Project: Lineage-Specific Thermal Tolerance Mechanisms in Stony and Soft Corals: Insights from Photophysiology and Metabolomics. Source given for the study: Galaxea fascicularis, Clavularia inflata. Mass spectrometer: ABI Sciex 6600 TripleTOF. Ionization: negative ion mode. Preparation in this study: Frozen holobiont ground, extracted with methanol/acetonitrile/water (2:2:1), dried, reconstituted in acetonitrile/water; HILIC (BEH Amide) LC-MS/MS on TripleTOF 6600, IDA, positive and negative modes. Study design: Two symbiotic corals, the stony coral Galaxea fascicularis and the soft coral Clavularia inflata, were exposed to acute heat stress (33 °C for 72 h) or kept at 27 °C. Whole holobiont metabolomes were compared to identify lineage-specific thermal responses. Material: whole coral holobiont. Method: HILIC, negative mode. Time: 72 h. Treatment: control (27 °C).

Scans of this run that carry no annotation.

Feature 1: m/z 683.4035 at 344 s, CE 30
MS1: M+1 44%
mz 683.409; rel 100
mz 683.334; rel 3

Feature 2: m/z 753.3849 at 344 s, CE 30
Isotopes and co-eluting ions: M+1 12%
mz 753.477; rel 13
mz 753.414; rel 15
mz 753.385; rel 100

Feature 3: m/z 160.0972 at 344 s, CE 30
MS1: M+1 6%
mz 59.014; rel 100

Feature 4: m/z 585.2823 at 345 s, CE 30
mz 558.292; rel 100

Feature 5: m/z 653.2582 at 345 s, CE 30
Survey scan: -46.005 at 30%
mz 653.260; rel 100
mz 609.237; rel 6
mz 609.215; rel 9
mz 545.257; rel 6
mz 501.234; rel 22

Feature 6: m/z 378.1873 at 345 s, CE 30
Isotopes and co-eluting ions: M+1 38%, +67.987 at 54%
mz 217.007; rel 38
mz 184.110; rel 7
mz 157.097; rel 100
mz 113.109; rel 27

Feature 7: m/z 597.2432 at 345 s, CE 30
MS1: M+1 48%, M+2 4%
mz 597.243; rel 100
mz 582.216; rel 5
mz 570.312; rel 4
mz 561.786; rel 1
mz 533.250; rel 7
mz 526.293; rel 1
mz 489.254; rel 9
mz 350.150; rel 2
mz 238.119; rel 2

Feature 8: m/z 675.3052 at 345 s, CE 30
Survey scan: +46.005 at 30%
mz 675.301; rel 100
mz 657.264; rel 15

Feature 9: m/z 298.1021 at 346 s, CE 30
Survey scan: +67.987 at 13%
mz 157.061; rel 100
mz 118.054; rel 77

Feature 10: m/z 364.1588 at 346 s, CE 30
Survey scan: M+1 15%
mz 157.095; rel 80
mz 157.062; rel 100
mz 113.104; rel 46
mz 109.039; rel 10
mz 95.062; rel 9

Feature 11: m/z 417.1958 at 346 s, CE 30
mz 294.152; rel 100
mz 265.074; rel 19
mz 220.120; rel 69
mz 146.091; rel 56
mz 128.034; rel 26
mz 59.014; rel 90

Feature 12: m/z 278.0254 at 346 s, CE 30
mz 93.042; rel 98
mz 61.990; rel 100

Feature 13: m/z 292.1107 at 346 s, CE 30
mz 74.025; rel 100
mz 60.992; rel 91

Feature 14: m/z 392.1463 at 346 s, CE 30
mz 357.116; rel 100
mz 249.122; rel 48
mz 157.097; rel 19

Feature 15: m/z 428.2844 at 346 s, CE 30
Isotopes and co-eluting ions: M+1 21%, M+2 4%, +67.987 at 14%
mz 428.280; rel 100
mz 145.099; rel 13
mz 116.071; rel 9

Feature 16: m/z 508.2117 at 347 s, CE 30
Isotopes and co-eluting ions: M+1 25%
mz 184.104; rel 24
mz 157.101; rel 100
mz 157.091; rel 22

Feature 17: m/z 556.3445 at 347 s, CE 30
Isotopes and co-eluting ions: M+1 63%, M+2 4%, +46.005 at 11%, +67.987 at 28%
mz 556.339; rel 100
mz 253.158; rel 12

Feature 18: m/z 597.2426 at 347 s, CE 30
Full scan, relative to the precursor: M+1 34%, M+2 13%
mz 597.246; rel 100
mz 582.221; rel 11
mz 570.322; rel 2
mz 533.247; rel 13
mz 526.314; rel 4
mz 489.247; rel 4
mz 448.195; rel 2
mz 425.164; rel 6
mz 404.199; rel 4

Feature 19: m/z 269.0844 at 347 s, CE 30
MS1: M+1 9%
mz 113.115; rel 54
mz 61.992; rel 100

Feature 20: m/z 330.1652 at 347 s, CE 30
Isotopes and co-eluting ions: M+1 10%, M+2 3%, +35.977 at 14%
mz 312.155; rel 35
mz 201.131; rel 84
mz 199.080; rel 28
mz 157.137; rel 74
mz 155.080; rel 49
mz 138.054; rel 93
mz 137.072; rel 69
mz 130.085; rel 90
mz 127.049; rel 100

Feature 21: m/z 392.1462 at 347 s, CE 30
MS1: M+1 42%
mz 357.102; rel 34
mz 337.074; rel 100

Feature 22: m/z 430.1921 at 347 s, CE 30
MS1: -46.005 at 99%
mz 184.111; rel 100

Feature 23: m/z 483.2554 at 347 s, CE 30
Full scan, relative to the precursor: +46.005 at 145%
mz 298.142; rel 100

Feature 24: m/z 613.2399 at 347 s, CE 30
mz 586.232; rel 100
mz 586.205; rel 15
mz 571.208; rel 14
mz 522.245; rel 23

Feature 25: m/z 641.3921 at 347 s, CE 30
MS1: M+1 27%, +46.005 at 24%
mz 641.401; rel 100
mz 184.113; rel 20

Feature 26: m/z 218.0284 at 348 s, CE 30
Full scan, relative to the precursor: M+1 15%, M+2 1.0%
mz 87.007; rel 60
mz 59.011; rel 49
mz 42.000; rel 100

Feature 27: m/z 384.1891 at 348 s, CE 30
mz 384.190; rel 100
mz 242.064; rel 20
mz 144.083; rel 100
mz 124.092; rel 43

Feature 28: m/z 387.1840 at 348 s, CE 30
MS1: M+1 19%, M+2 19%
mz 352.177; rel 100
mz 281.103; rel 89
mz 145.057; rel 64
mz 59.013; rel 41

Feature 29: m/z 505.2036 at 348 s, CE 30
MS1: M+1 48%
mz 441.190; rel 62
mz 414.185; rel 100
mz 59.016; rel 23

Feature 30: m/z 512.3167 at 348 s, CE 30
mz 485.304; rel 100
mz 455.304; rel 31
